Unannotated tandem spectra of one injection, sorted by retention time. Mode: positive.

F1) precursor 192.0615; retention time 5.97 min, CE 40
128.019 1000
110.009 360
68.983 216
82.014 202
150.027 197
100.025 148
129.020 137
119.049 128
86.993 117
170.067 86

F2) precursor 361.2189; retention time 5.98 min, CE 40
361.219 1000
80.948 18

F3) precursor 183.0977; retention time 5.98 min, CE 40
105.034 1000
113.964 869
100.024 724
82.014 637
117.040 576
119.988 443
58.998 339
119.056 276
140.056 271
101.977 242

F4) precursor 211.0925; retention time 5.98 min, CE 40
128.019 1000
86.993 627
147.050 577
105.003 402
110.009 400
68.983 384
82.014 213
129.021 143
170.066 105
100.025 97

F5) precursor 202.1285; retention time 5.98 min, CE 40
156.039 1000
119.988 255
117.040 152
58.998 149
78.961 142
101.977 139
119.056 114
119.073 109
118.065 103
99.030 94

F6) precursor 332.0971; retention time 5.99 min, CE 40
235.008 1000
291.071 418
253.018 363
165.039 297
309.081 186
236.010 159
316.262 150
147.029 123
225.024 115
207.014 101

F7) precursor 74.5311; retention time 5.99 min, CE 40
71.530 1000
56.050 981
72.028 959
62.525 318
57.034 279
63.023 249
58.029 241

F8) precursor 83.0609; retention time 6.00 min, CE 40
71.030 1000
55.055 909
62.024 447
72.028 183
63.023 75
53.003 54
56.058 43
53.039 31
80.034 30
56.050 29

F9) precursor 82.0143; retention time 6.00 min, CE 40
71.030 1000
55.055 741
62.024 454
82.014 115
80.035 41
53.039 37
53.003 34
80.058 29

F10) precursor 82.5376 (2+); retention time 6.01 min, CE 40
71.030 1000
55.055 903
62.024 336
71.530 167
72.028 130
100.025 93
80.035 46
62.525 42
63.023 39
53.039 31

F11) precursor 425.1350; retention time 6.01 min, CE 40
425.134 1000
362.229 50
344.221 25
363.230 11
303.054 10
326.206 9
213.105 8
345.220 6

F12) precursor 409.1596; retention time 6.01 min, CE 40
409.161 1000
289.103 8

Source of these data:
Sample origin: Homo sapiens
Instrument: Thermo Q Exactive HF-X Orbitrap
Sample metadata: method: positive ion mode; material: gastric cancer cells; strain: SNU-668 Erastin-resistant; genotype: non-targeting control shRNA; treatment: Control; chromatography: Reversed phase; ACQUITY UPLC HSS T3 (100 x 2.1 mm, 1.8 µm)
Project: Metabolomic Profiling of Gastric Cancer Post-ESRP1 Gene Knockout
